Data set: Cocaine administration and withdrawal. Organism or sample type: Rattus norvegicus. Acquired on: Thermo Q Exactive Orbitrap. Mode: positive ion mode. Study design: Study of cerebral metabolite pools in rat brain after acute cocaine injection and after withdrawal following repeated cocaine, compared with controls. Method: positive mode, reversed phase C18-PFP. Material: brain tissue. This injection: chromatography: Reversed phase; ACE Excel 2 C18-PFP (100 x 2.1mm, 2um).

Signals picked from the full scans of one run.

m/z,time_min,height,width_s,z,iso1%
97.0,0.45,3.7e4,11,-,-
154.6,0.51,1.2e5,4,-,-
308.2,0.53,5.8e4,3,-,-
543.8,0.54,4.0e4,4,-,-
246.2,0.54,3.7e4,3,-,-
518.2,0.54,3.6e4,2,-,-
549.4,0.54,3.1e4,3,-,-
140.1,0.54,3.1e4,5,-,-
287.0,0.54,2.8e4,2,-,-
149.1,0.55,1.3e5,4,-,-
247.9,0.55,7.6e4,4,-,-
401.5,0.55,5.5e4,2,-,-
255.9,0.55,3.3e4,3,-,-
586.7,0.55,3.0e4,7,1,37
254.9,0.55,3.0e4,3,-,-
600.8,0.55,2.9e4,4,-,-
517.2,0.55,2.8e4,4,-,-
619.9,0.55,2.8e4,2,-,-
163.0,0.55,1.3e5,5,-,-
304.4,0.55,9.2e4,4,-,-
251.1,0.55,7.9e4,4,1,24
402.6,0.55,6.2e4,4,-,-
445.0,0.55,5.1e4,3,-,-
417.7,0.55,4.9e4,2,1,44
332.6,0.55,4.5e4,4,-,-
249.9,0.55,4.4e4,4,-,-
416.6,0.55,4.2e4,5,-,-
318.5,0.55,4.0e4,4,-,-
488.5,0.55,3.9e4,2,-,-
458.9,0.55,3.7e4,2,-,-
485.9,0.55,3.6e4,3,-,-
499.6,0.55,3.5e4,3,-,-
277.1,0.55,3.3e4,5,-,-
305.4,0.55,3.3e4,3,-,-
268.8,0.55,3.1e4,4,-,-
459.8,0.55,3.0e4,4,-,-
120.2,0.56,1.3e5,4,-,-
414.3,0.56,6.7e4,3,-,-
161.1,0.56,6.4e4,4,-,-
514.1,0.56,5.2e4,4,-,-
676.5,0.56,4.9e4,2,1,51
429.8,0.56,4.4e4,2,-,-
537.6,0.56,4.3e4,2,-,-
453.2,0.56,4.1e4,3,1,43
231.0,0.56,4.0e4,4,-,-
525.1,0.56,3.9e4,2,-,-
582.1,0.56,3.7e4,4,-,-
470.6,0.56,3.6e4,5,-,-
471.7,0.56,3.5e4,4,-,-
293.0,0.56,3.5e4,4,-,-
566.5,0.56,3.3e4,3,-,-
551.7,0.56,3.3e4,3,-,-
437.1,0.56,3.3e4,2,-,-
423.7,0.56,3.2e4,3,-,-
446.1,0.56,3.1e4,5,-,-
437.9,0.56,2.9e4,3,-,-
662.0,0.56,2.9e4,5,-,-
530.0,0.56,2.8e4,3,-,-
248.8,0.57,1.0e5,4,-,-
265.1,0.57,9.3e4,3,-,-
254.5,0.57,6.8e4,3,-,-
402.3,0.57,5.7e4,3,-,-
415.6,0.57,5.0e4,3,-,-
585.7,0.57,4.3e4,4,-,-
348.5,0.57,4.3e4,3,-,-
430.6,0.57,4.2e4,3,-,-
306.6,0.57,4.0e4,2,-,-
515.0,0.57,3.8e4,3,-,-
482.5,0.57,3.7e4,3,-,-
597.2,0.57,3.4e4,2,-,-
743.6,0.57,3.4e4,4,-,-
902.2,0.57,3.4e4,3,-,-
758.5,0.57,3.2e4,5,-,-
262.0,0.57,3.2e4,4,-,-
86.3,0.57,3.2e4,3,-,-
572.1,0.57,3.2e4,2,-,-
320.6,0.57,3.2e4,3,-,-
871.7,0.57,3.2e4,2,-,-
640.1,0.57,3.1e4,2,1,50
544.2,0.57,3.1e4,5,-,-
473.7,0.57,3.0e4,3,-,-
288.9,0.57,2.9e4,4,-,-
641.9,0.57,2.9e4,5,-,-
460.6,0.57,2.9e4,3,-,-
194.8,0.57,1.1e5,4,-,-
262.8,0.57,5.9e4,3,-,-
260.9,0.57,5.6e4,4,-,-
552.5,0.57,3.9e4,5,-,-
486.9,0.57,3.5e4,3,-,-
557.7,0.57,3.2e4,8,-,-
615.3,0.57,3.2e4,3,-,-
451.1,0.57,3.1e4,3,-,-
472.7,0.58,4.4e4,4,-,-
300.8,0.58,3.9e4,3,-,-
545.2,0.58,3.8e4,4,-,-
629.8,0.58,3.5e4,4,-,-
286.5,0.58,3.4e4,3,-,-
294.9,0.58,2.8e4,3,-,-
215.2,0.59,6.0e4,3,-,-
237.0,0.59,4.0e4,5,-,-
173.0,0.59,3.9e4,2,-,-
155.1,0.60,5.9e4,6,-,-
372.8,0.60,3.1e4,2,-,-
298.3,0.60,3.3e4,5,-,-
608.8,0.61,3.9e4,4,-,-
904.2,0.61,3.6e4,5,-,-
929.7,0.61,3.1e4,2,-,-
582.8,0.61,3.1e4,8,-,-
730.7,0.61,5.4e4,3,-,-
957.4,0.61,3.9e4,2,1,52
467.7,0.61,3.6e4,5,-,-
706.5,0.61,3.4e4,6,-,-
542.7,0.61,3.4e4,4,-,-
748.6,0.61,2.9e4,2,-,-
578.6,0.62,1.3e5,2,1,33
358.9,0.62,1.2e5,2,-,-
410.7,0.62,1.2e5,2,-,-
562.7,0.62,1.1e5,2,1,40
159.1,0.62,9.2e4,3,-,-
594.7,0.62,8.3e4,3,1,48
394.8,0.62,7.3e4,2,-,-
682.7,0.62,6.4e4,2,-,-
571.8,0.62,5.8e4,4,1,53
766.5,0.62,5.5e4,3,-,-
672.7,0.62,5.3e4,3,-,-
655.7,0.62,5.0e4,3,-,-
503.8,0.62,4.9e4,3,-,-
546.0,0.62,4.6e4,3,-,-
374.9,0.62,4.5e4,2,-,-
671.7,0.62,4.4e4,7,-,-
814.3,0.62,4.2e4,4,-,-
596.8,0.62,4.1e4,3,-,-
849.6,0.62,4.0e4,2,-,-
744.0,0.62,3.4e4,4,-,-
612.7,0.62,3.3e4,4,-,-
700.7,0.62,3.1e4,5,-,-
734.8,0.62,2.8e4,5,-,-
478.7,0.63,1.2e5,2,1,34
646.5,0.63,1.0e5,3,1,39
510.7,0.63,9.9e4,3,1,38
630.8,0.63,9.6e4,2,-,-
85.1,0.63,9.0e4,4,-,-
662.6,0.63,8.9e4,3,1,48
171.0,0.63,8.6e4,4,-,-
193.0,0.63,8.4e4,3,-,-
546.7,0.63,8.3e4,3,-,-
526.7,0.63,7.9e4,3,-,-
310.9,0.63,7.5e4,3,-,-
698.7,0.63,7.3e4,2,1,40
614.8,0.63,7.2e4,3,-,-
798.4,0.63,7.1e4,2,1,41
109.0,0.63,6.4e4,3,-,-
209.1,0.63,6.3e4,3,-,-
442.8,0.63,6.3e4,3,-,-
632.2,0.63,6.1e4,2,-,-
462.9,0.63,6.1e4,3,-,-
519.9,0.63,6.0e4,3,1,41
866.4,0.63,5.7e4,4,-,-
496.7,0.63,5.6e4,3,-,-
512.7,0.63,5.4e4,3,-,-
276.9,0.63,5.3e4,2,-,-
451.8,0.63,4.8e4,2,-,-
678.5,0.63,4.7e4,3,-,-
435.9,0.63,4.7e4,3,-,-
604.7,0.63,4.6e4,3,-,-
800.7,0.63,4.5e4,3,-,-
344.8,0.63,4.4e4,2,-,-
530.7,0.63,4.4e4,3,-,-
548.8,0.63,4.4e4,4,-,-
610.8,0.63,4.2e4,4,-,-
628.8,0.63,4.1e4,8,-,-
564.7,0.63,3.9e4,2,-,-
570.9,0.63,3.9e4,3,-,-
704.2,0.63,3.1e4,3,-,-
775.1,0.63,3.0e4,3,-,-
732.5,0.63,3.0e4,3,-,-
906.2,0.63,2.9e4,2,-,-
589.8,0.63,2.8e4,4,-,-
232.1,0.63,8.8e4,3,-,-
299.9,0.63,7.6e4,6,-,-
284.0,0.63,6.7e4,3,-,-
648.8,0.63,6.4e4,4,-,-
580.6,0.63,6.2e4,3,-,-
899.9,0.63,5.9e4,2,-,-
749.4,0.63,5.6e4,3,1,75
605.7,0.63,5.5e4,4,-,-
816.4,0.63,5.2e4,2,-,-
834.7,0.63,5.2e4,4,-,-
689.7,0.63,5.2e4,3,1,55
613.8,0.63,5.2e4,3,-,-
965.6,0.63,5.1e4,4,-,-
716.5,0.63,5.0e4,3,1,68
718.5,0.63,4.9e4,3,-,-
695.5,0.63,4.9e4,2,1,69
844.8,0.63,4.9e4,3,-,-
817.7,0.63,4.7e4,4,-,-
598.7,0.63,4.7e4,4,-,-
775.7,0.63,4.7e4,3,-,-
913.2,0.63,4.7e4,4,-,-
811.6,0.63,4.7e4,3,-,-
